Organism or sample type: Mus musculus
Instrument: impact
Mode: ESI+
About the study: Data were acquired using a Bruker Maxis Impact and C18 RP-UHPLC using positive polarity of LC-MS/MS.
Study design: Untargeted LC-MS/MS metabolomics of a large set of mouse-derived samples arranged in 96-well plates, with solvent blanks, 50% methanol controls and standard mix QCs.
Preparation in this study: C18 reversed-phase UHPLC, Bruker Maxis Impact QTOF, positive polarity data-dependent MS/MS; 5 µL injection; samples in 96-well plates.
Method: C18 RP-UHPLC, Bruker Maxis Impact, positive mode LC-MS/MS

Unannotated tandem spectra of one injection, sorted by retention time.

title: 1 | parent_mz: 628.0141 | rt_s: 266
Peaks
86.094: 28; 136.072: 100; 169.131: 25; 181.093: 56; 183.145: 42; 197.123: 15; 211.140: 25; 231.165: 28
275.098: 16; 292.123: 64; 342.232: 23; 343.154: 15; 421.163: 31; 593.289: 19
$$$$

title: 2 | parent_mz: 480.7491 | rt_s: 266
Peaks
70.064: 7; 119.046: 12; 120.077: 19; 136.072: 100; 137.074: 9; 147.041: 12; 169.130: 10; 181.093: 21
241.079: 7; 258.105: 8; 292.124: 18; 293.127: 14; 358.189: 7; 457.719: 8
$$$$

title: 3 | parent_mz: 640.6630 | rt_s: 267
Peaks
70.063: 8; 120.079: 5; 136.072: 100; 137.074: 5; 169.127: 9; 181.093: 18; 197.123: 4; 265.114: 4
292.122: 20; 484.236: 4; 528.233: 4; 564.711: 5; 565.204: 5; 621.344: 4
$$$$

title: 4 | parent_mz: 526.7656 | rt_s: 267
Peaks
120.078: 100; 141.099: 10; 166.082: 32; 169.093: 20; 199.104: 23; 217.129: 49; 219.144: 43; 227.098: 48
245.123: 36; 247.138: 27; 316.158: 10; 318.175: 11; 326.164: 14; 471.213: 14
$$$$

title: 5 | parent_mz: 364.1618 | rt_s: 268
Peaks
72.078: 5; 103.051: 18; 120.078: 100; 121.080: 11; 221.088: 5; 222.098: 6; 271.122: 6; 284.123: 4
285.121: 9; 317.135: 6; 326.138: 38; 327.144: 4; 340.131: 5; 341.139: 5
$$$$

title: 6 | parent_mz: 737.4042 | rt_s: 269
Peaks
70.063: 12; 110.068: 12; 183.145: 70; 189.083: 15; 211.139: 55; 217.077: 41; 245.180: 19; 316.144: 13
342.232: 100; 343.235: 21; 566.791: 12; 615.318: 19; 615.817: 14; 672.306: 13
$$$$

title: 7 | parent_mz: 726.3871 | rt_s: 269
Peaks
150.055: 21; 169.130: 45; 197.123: 55; 199.103: 30; 227.098: 100; 249.121: 27; 296.191: 79; 326.166: 38
342.175: 33; 395.255: 37; 455.255: 29; 475.211: 58; 583.313: 54; 584.314: 22
$$$$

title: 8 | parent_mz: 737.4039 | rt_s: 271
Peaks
70.063: 17; 110.068: 20; 183.145: 90; 184.147: 16; 189.084: 24; 211.139: 71; 217.077: 46; 245.181: 29
251.145: 22; 316.144: 21; 342.231: 100; 343.235: 29; 615.317: 20; 672.305: 15
$$$$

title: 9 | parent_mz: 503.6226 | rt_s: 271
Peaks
86.094: 8; 119.046: 8; 133.082: 6; 136.073: 100; 137.073: 8; 193.093: 21; 221.083: 7; 243.124: 5
249.155: 15; 253.161: 8; 258.104: 5; 334.174: 7; 399.264: 7; 416.284: 6
$$$$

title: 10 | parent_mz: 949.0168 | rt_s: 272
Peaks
136.073: 22; 169.130: 28; 197.125: 24; 231.165: 26; 279.128: 78; 307.123: 97; 436.162: 61; 441.299: 35
615.859: 21; 632.282: 22; 730.938: 34; 731.440: 29; 745.362: 25; 949.017: 100
$$$$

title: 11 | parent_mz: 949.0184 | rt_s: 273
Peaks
169.130: 31; 197.124: 30; 231.167: 27; 279.129: 97; 307.123: 100; 310.207: 23; 436.163: 56; 441.300: 38
632.279: 26; 730.937: 35; 731.440: 29; 745.364: 23; 889.981: 21; 949.019: 80
$$$$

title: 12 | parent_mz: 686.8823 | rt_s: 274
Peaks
70.064: 29; 110.068: 56; 183.144: 100; 184.150: 20; 187.105: 90; 211.139: 74; 215.096: 41; 245.179: 23
251.143: 26; 342.233: 92; 458.177: 24; 564.795: 24; 571.260: 21; 607.305: 21
$$$$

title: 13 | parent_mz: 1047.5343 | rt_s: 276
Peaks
183.145: 33; 339.195: 100; 344.119: 27; 410.233: 55; 585.259: 32; 591.338: 27; 656.294: 77; 657.302: 30
801.471: 33; 803.362: 68; 804.364: 31; 916.441: 45; 917.449: 28; 1047.530: 49
$$$$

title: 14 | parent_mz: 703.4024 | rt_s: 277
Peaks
86.094: 70; 136.072: 100; 169.130: 29; 181.094: 31; 183.145: 26; 199.176: 66; 211.140: 26; 227.170: 79
231.166: 75; 258.103: 32; 292.123: 84; 390.231: 21; 421.164: 46; 647.327: 43
$$$$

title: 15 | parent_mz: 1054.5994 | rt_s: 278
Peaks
136.072: 22; 199.177: 17; 227.171: 31; 258.103: 16; 292.123: 36; 390.231: 15; 421.163: 32; 441.298: 28
518.286: 21; 534.245: 17; 647.327: 58; 648.329: 21; 939.520: 14; 1054.601: 100
$$$$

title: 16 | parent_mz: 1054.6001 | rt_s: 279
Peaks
136.073: 29; 199.176: 18; 227.170: 39; 258.103: 20; 292.124: 47; 390.231: 19; 421.164: 41; 441.298: 37
518.287: 26; 534.244: 21; 647.327: 74; 648.329: 23; 956.529: 14; 1054.599: 100
$$$$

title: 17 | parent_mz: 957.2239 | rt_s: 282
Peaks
120.077: 13; 195.109: 11; 226.114: 12; 227.097: 11; 278.144: 12; 323.163: 19; 331.153: 23; 340.156: 11
345.169: 10; 395.223: 14; 428.204: 100; 429.207: 21; 442.219: 40; 443.225: 12
$$$$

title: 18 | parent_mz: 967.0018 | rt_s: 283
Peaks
217.129: 29; 227.098: 70; 235.139: 29; 245.124: 30; 263.134: 29; 296.190: 32; 326.165: 38; 342.174: 34
455.255: 38; 475.213: 100; 583.312: 96; 584.315: 30; 638.338: 40; 888.449: 25
$$$$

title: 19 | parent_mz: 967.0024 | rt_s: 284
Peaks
197.123: 28; 217.129: 28; 227.098: 76; 235.139: 36; 249.121: 29; 263.134: 31; 296.191: 30; 326.164: 48
342.174: 35; 455.257: 41; 475.213: 90; 583.312: 100; 584.316: 32; 638.340: 49
$$$$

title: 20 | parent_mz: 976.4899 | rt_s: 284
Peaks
136.072: 77; 217.129: 70; 235.139: 100; 245.124: 59; 263.133: 54; 340.156: 43; 360.184: 25; 475.214: 33
700.348: 27; 700.847: 24; 709.687: 35; 710.019: 28; 710.355: 28; 756.886: 25
$$$$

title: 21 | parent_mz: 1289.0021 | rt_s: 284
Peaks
227.098: 34; 326.165: 34; 455.257: 13; 475.213: 100; 476.216: 21; 477.213: 8; 583.312: 58; 584.316: 19
638.339: 11; 887.951: 12; 888.451: 12; 1032.591: 13; 1057.519: 29; 1058.523: 16
$$$$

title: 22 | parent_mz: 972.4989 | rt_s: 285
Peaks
136.072: 70; 217.129: 77; 227.099: 29; 235.139: 100; 245.124: 65; 263.133: 72; 340.157: 60; 360.185: 32
475.213: 38; 638.338: 32; 700.345: 30; 709.687: 30; 710.016: 26; 757.388: 27
$$$$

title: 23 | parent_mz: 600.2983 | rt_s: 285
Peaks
120.077: 100; 166.082: 38; 199.103: 32; 217.129: 42; 227.098: 82; 245.123: 34; 265.151: 17; 267.143: 56
295.137: 58; 296.141: 18; 326.164: 23; 394.206: 30; 465.239: 24; 471.214: 20
$$$$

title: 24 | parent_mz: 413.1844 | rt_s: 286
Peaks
103.050: 10; 120.078: 100; 121.082: 9; 287.118: 7; 319.094: 5; 326.140: 16; 335.152: 18; 348.653: 5
349.146: 6; 358.152: 11; 358.651: 9; 390.676: 5; 399.671: 33; 400.168: 9
$$$$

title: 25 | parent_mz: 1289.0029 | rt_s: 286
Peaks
227.097: 37; 249.120: 9; 326.164: 36; 455.257: 16; 472.285: 9; 475.213: 100; 476.215: 20; 583.311: 58
584.318: 15; 638.336: 13; 887.950: 9; 1032.589: 10; 1057.519: 24; 1058.521: 14
$$$$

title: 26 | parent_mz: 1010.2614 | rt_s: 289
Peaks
120.078: 24; 226.114: 14; 295.135: 13; 323.165: 47; 392.184: 67; 393.189: 18; 395.222: 21; 410.196: 32
491.251: 39; 526.260: 18; 640.353: 100; 641.359: 37; 708.315: 14; 821.401: 17
$$$$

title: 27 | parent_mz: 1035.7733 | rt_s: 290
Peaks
120.077: 34; 212.135: 19; 296.153: 20; 323.166: 55; 324.164: 20; 392.185: 72; 395.222: 33; 410.194: 40
491.251: 33; 526.262: 22; 543.301: 18; 640.353: 100; 641.356: 35; 922.451: 17
$$$$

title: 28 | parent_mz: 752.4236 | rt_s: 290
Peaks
86.094: 37; 120.077: 24; 136.073: 23; 169.130: 14; 183.145: 22; 231.165: 55; 233.160: 60; 249.155: 15
258.104: 18; 261.154: 100; 262.157: 18; 292.124: 25; 374.237: 43; 421.162: 18
$$$$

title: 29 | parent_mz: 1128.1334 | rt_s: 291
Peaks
233.160: 26; 261.154: 70; 292.123: 17; 374.236: 58; 375.238: 14; 405.206: 15; 421.163: 21; 441.298: 39
537.296: 16; 665.353: 20; 794.393: 56; 795.397: 23; 1013.054: 13; 1128.132: 100
$$$$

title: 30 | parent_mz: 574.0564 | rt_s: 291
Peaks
84.041: 18; 86.094: 20; 120.078: 100; 121.081: 13; 136.072: 46; 137.074: 11; 169.129: 17; 233.159: 52
234.163: 12; 249.154: 16; 261.153: 55; 292.122: 12; 374.236: 21; 465.245: 29
$$$$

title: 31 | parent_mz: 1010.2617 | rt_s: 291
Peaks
120.077: 25; 187.103: 21; 278.145: 15; 323.165: 43; 392.184: 62; 395.222: 19; 410.194: 30; 491.251: 33
526.259: 22; 543.302: 15; 640.352: 100; 641.354: 40; 708.316: 23; 821.400: 22
$$$$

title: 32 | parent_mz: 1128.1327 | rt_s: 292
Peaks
233.160: 35; 258.103: 15; 261.155: 81; 292.122: 24; 374.237: 72; 375.239: 15; 405.205: 16; 421.164: 24
441.298: 46; 537.298: 23; 665.353: 26; 794.393: 57; 795.395: 24; 1128.133: 100
$$$$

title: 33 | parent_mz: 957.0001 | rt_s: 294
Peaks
226.114: 39; 227.098: 88; 326.165: 56; 340.153: 60; 342.178: 31; 365.212: 28; 453.235: 36; 455.252: 31
475.211: 97; 476.217: 29; 583.311: 100; 584.315: 28; 638.340: 32; 933.519: 34
$$$$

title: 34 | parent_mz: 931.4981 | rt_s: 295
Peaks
136.072: 73; 143.114: 100; 169.130: 51; 171.109: 45; 231.166: 95; 233.123: 76; 261.119: 49; 613.789: 50
649.308: 94; 649.810: 56; 722.839: 43; 723.341: 45; 779.382: 57; 779.882: 42
$$$$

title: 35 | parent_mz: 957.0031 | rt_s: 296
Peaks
199.104: 33; 226.115: 38; 227.097: 92; 249.121: 39; 326.167: 40; 340.155: 82; 342.172: 38; 453.237: 34
455.254: 35; 475.212: 94; 583.311: 100; 584.314: 41; 638.338: 43; 933.522: 42
$$$$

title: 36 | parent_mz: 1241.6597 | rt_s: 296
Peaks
441.297: 98; 649.308: 86; 730.938: 86; 731.438: 67; 734.358: 72; 807.893: 68; 808.391: 64; 864.431: 95
864.934: 83; 920.974: 72; 1131.053: 70; 1131.555: 95; 1151.672: 100; 1241.658: 70
$$$$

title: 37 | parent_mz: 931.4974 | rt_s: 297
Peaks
136.073: 54; 143.114: 92; 169.130: 46; 171.108: 41; 231.166: 100; 233.124: 62; 261.118: 48; 292.124: 44
441.300: 46; 613.792: 41; 649.308: 82; 649.809: 52; 722.839: 45; 779.383: 50
$$$$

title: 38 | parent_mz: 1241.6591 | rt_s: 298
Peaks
441.298: 99; 649.307: 76; 730.938: 71; 734.359: 95; 734.858: 68; 807.892: 75; 808.394: 64; 864.432: 100
864.936: 89; 920.975: 62; 1131.053: 73; 1131.557: 82; 1132.058: 62; 1151.673: 87
$$$$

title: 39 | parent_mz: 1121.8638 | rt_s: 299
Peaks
136.072: 68; 169.130: 88; 185.160: 71; 197.125: 99; 213.155: 57; 231.166: 67; 292.123: 72; 310.205: 100
421.164: 68; 441.298: 100; 730.938: 79; 731.436: 65; 744.067: 62; 1094.653: 57
$$$$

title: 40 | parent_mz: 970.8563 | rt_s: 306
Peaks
136.073: 38; 169.129: 40; 183.145: 44; 197.124: 43; 211.140: 50; 219.075: 46; 231.165: 100; 339.196: 81
344.120: 38; 441.299: 57; 656.295: 51; 730.939: 40; 803.358: 42; 916.443: 39
$$$$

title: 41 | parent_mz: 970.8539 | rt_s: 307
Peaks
136.072: 49; 169.130: 41; 183.145: 56; 211.140: 53; 219.075: 49; 231.166: 100; 339.196: 96; 344.121: 49
410.232: 48; 441.299: 56; 656.295: 53; 670.380: 40; 803.360: 40; 916.440: 42
$$$$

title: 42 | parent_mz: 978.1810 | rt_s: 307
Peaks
171.073: 43; 183.145: 89; 211.140: 70; 219.075: 100; 231.165: 87; 247.069: 59; 339.196: 100; 344.120: 45
410.232: 37; 441.299: 36; 656.290: 41; 895.825: 34; 896.161: 74; 896.494: 42
$$$$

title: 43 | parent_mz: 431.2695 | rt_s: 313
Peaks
355.257: 8; 373.269: 3; 431.270: 100
$$$$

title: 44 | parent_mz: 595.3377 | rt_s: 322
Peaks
120.076: 2; 124.070: 3; 180.098: 100; 181.101: 15; 303.166: 46; 304.168: 8; 305.180: 2; 343.162: 5
344.167: 2; 345.176: 4; 469.250: 2; 470.257: 5
$$$$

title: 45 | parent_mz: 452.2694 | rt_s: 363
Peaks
83.083: 4; 95.082: 5; 98.983: 3; 109.097: 5; 121.098: 4; 135.112: 8; 149.128: 3; 155.007: 5
237.219: 3; 280.259: 15; 281.258: 4; 311.253: 100; 312.255: 31; 313.258: 3
$$$$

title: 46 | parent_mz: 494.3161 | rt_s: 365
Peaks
86.095: 4; 104.103: 20; 124.997: 5; 184.070: 100; 185.076: 8; 258.108: 3; 311.257: 3; 312.258: 2
476.312: 3; 494.315: 16
$$$$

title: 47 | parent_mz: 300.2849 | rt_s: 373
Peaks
79.052: 6; 81.069: 10; 95.083: 13; 109.097: 10; 121.100: 6; 133.098: 5; 252.263: 52; 253.267: 11
264.264: 32; 265.268: 7; 282.276: 100; 283.279: 14; 284.278: 5
$$$$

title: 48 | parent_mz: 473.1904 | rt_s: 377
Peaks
299.244: 7; 337.269: 13; 351.122: 11; 355.206: 6; 369.135: 15; 370.136: 5; 387.145: 24; 405.157: 100
406.159: 18; 407.157: 10; 423.162: 59; 424.171: 8; 428.174: 5; 473.191: 6
$$$$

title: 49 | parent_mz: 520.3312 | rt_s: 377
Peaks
86.095: 4; 104.105: 19; 124.997: 8; 184.070: 100; 185.073: 6; 258.105: 2; 337.268: 3; 502.321: 3
520.332: 17
$$$$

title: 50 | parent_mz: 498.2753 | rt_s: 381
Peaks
88.036: 9; 98.982: 6; 106.046: 4; 124.997: 4; 155.008: 10; 173.015: 8; 184.071: 74; 239.231: 6
313.269: 100; 314.274: 21; 326.264: 12; 327.265: 4; 393.236: 5; 457.225: 5
$$$$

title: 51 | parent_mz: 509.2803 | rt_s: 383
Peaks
81.068: 5; 95.083: 7; 98.983: 7; 109.099: 7; 121.098: 7; 123.114: 5; 135.112: 5; 155.004: 9
173.016: 11; 184.071: 4; 247.055: 4; 263.234: 9; 337.268: 100; 338.273: 25
$$$$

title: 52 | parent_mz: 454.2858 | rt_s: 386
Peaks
95.083: 3; 155.008: 5; 239.233: 2; 282.274: 19; 283.279: 4; 313.269: 100; 314.272: 26; 315.276: 3
$$$$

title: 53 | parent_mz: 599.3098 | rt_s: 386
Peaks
122.058: 7; 152.068: 6; 155.006: 13; 173.018: 5; 188.088: 16; 220.033: 8; 247.235: 4; 261.034: 6
265.249: 4; 276.059: 8; 339.285: 100; 340.290: 26; 516.300: 26; 517.305: 4
$$$$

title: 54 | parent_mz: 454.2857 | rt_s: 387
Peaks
95.083: 2; 98.983: 3; 155.007: 4; 173.019: 3; 239.232: 3; 282.275: 18; 283.278: 4; 313.268: 100
314.272: 22; 315.275: 2
$$$$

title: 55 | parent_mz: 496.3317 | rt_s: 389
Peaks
86.095: 5; 104.105: 19; 124.997: 8; 184.070: 100; 185.072: 6; 224.139: 3; 258.105: 4; 313.268: 5
478.320: 5; 496.332: 17
$$$$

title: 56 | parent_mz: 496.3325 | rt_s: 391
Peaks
86.095: 5; 104.105: 25; 105.108: 2; 124.997: 7; 184.070: 100; 185.075: 5; 313.267: 5; 478.323: 7
479.326: 3; 496.333: 20
$$$$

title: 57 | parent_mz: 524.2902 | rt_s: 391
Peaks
88.038: 5; 98.982: 6; 109.099: 2; 135.115: 4; 155.007: 14; 173.017: 11; 184.071: 4; 247.236: 2
260.050: 2; 265.250: 8; 339.284: 100; 340.287: 28; 352.280: 12; 353.285: 3
$$$$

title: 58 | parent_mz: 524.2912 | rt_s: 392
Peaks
86.095: 4; 88.039: 4; 98.982: 4; 106.051: 4; 135.112: 4; 155.008: 6; 173.019: 4; 184.070: 100
185.075: 9; 265.250: 7; 339.285: 56; 340.288: 16; 341.290: 4; 352.282: 6
$$$$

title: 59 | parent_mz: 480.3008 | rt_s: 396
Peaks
98.982: 2; 155.006: 3; 173.018: 2; 265.247: 2; 308.289: 17; 309.294: 3; 313.267: 3; 339.284: 100
340.288: 26; 341.291: 3
$$$$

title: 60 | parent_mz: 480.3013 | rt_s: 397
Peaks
98.982: 2; 121.098: 2; 135.115: 2; 155.007: 4; 173.018: 2; 265.248: 3; 308.290: 17; 309.293: 3
339.284: 100; 340.287: 27; 341.289: 2
$$$$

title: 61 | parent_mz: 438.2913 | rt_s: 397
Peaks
155.007: 5; 266.280: 100; 267.283: 21; 268.286: 2; 284.291: 22; 285.295: 4; 364.257: 6; 420.282: 5
438.290: 8
$$$$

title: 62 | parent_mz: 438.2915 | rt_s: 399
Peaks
155.009: 9; 266.280: 100; 267.283: 23; 284.290: 22; 285.294: 4; 364.255: 5; 420.281: 6; 438.289: 8
$$$$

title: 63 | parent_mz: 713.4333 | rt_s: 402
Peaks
133.082: 1; 278.215: 1; 713.434: 100
$$$$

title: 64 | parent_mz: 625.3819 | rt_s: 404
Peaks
393.962: 3; 413.968: 2; 455.982: 3; 475.987: 2; 477.983: 4; 539.997: 12; 541.001: 3; 558.009: 5
622.020: 100; 623.021: 21; 625.382: 95
$$$$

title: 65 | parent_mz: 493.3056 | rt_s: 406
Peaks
155.008: 4; 337.198: 4; 339.285: 3; 340.294: 3; 353.213: 3; 355.208: 12; 356.217: 3; 493.306: 100
$$$$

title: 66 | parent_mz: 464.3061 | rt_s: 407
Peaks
95.084: 3; 155.008: 4; 292.295: 100; 293.300: 32; 310.305: 28; 311.302: 6; 337.199: 5; 355.211: 13
390.271: 9; 446.293: 6; 447.305: 3; 464.306: 11
$$$$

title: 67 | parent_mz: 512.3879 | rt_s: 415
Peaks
102.088: 13; 123.114: 26; 255.229: 40; 256.233: 8; 312.285: 100; 313.288: 22; 338.304: 7; 512.385: 14
$$$$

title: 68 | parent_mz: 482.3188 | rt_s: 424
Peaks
310.305: 16; 311.311: 4; 341.301: 100; 342.306: 15; 343.305: 5; 353.197: 6; 482.318: 5
$$$$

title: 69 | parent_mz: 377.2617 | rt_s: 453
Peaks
95.084: 5; 112.025: 12; 130.999: 25; 149.010: 35; 167.020: 19; 223.046: 6; 319.191: 12; 320.193: 8
337.202: 64; 338.205: 29; 341.193: 5; 355.213: 11; 356.214: 6; 377.262: 100
$$$$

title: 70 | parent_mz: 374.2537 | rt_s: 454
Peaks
81.068: 11; 95.084: 16; 109.099: 9; 112.025: 15; 130.999: 35; 149.010: 42; 167.020: 25; 206.121: 9
223.047: 8; 263.234: 13; 319.190: 19; 337.200: 100; 338.204: 16; 355.210: 15
$$$$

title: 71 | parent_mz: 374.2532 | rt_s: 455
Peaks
81.067: 7; 95.083: 8; 109.097: 7; 112.026: 24; 112.988: 7; 130.999: 33; 149.010: 50; 167.019: 21
223.045: 10; 263.229: 9; 319.191: 19; 337.201: 100; 338.202: 19; 355.212: 10
$$$$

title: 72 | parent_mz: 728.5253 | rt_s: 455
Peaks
243.140: 5; 337.200: 6; 338.205: 5; 355.214: 5; 374.252: 27; 374.756: 17; 375.248: 6; 377.263: 100
378.264: 19; 379.262: 6; 393.229: 5
$$$$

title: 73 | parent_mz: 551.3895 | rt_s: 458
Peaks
130.999: 12; 149.010: 24; 167.020: 10; 197.117: 26; 206.122: 28; 243.139: 14; 263.235: 10; 319.190: 14
337.201: 69; 338.204: 14; 355.211: 10; 374.254: 100; 374.754: 52; 375.256: 14
$$$$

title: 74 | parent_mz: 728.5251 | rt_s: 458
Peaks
197.117: 6; 206.122: 7; 243.140: 5; 337.201: 9; 374.253: 90; 374.755: 47; 375.256: 13; 375.757: 3
376.250: 2; 377.262: 100; 378.265: 17; 393.226: 2
$$$$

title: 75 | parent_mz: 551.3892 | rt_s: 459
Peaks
130.999: 20; 149.009: 26; 167.020: 13; 197.117: 35; 206.122: 35; 243.140: 18; 263.234: 11; 319.191: 21
337.201: 90; 338.205: 19; 355.211: 13; 374.254: 100; 374.755: 53; 375.258: 13
$$$$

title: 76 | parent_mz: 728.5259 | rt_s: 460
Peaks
197.117: 6; 206.122: 6; 243.140: 4; 337.201: 7; 374.254: 63; 374.755: 31; 375.257: 9; 377.262: 100
378.265: 15
$$$$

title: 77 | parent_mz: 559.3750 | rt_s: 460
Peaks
137.131: 10; 163.146: 6; 263.235: 27; 333.147: 18; 335.163: 100; 336.165: 18; 337.168: 6; 337.199: 7
337.264: 8; 351.156: 5; 353.174: 12; 377.266: 7; 409.200: 15; 410.190: 6
$$$$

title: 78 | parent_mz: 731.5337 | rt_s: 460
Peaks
197.116: 3; 206.120: 3; 243.138: 2; 337.201: 5; 374.253: 30; 374.755: 12; 375.255: 4; 377.262: 100
378.265: 25; 379.269: 3
$$$$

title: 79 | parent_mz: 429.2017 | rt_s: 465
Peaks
123.077: 4; 151.073: 100; 152.074: 5; 237.098: 4; 311.290: 31; 312.295: 9; 319.189: 11; 337.202: 32
338.204: 5
$$$$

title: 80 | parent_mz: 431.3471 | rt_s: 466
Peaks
95.082: 3; 123.077: 3; 151.073: 100; 152.077: 11; 311.291: 25; 312.296: 7; 337.202: 10; 338.204: 2
$$$$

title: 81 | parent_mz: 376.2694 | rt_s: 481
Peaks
83.082: 9; 112.027: 44; 121.030: 11; 121.100: 10; 130.999: 33; 149.009: 36; 167.019: 14; 223.043: 29
244.148: 18; 321.208: 20; 339.216: 100; 340.217: 23; 357.225: 48; 358.230: 10
$$$$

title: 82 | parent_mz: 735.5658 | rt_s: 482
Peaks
244.148: 8; 376.269: 18; 376.771: 9; 377.272: 3; 379.278: 100; 380.281: 25; 381.285: 3
$$$$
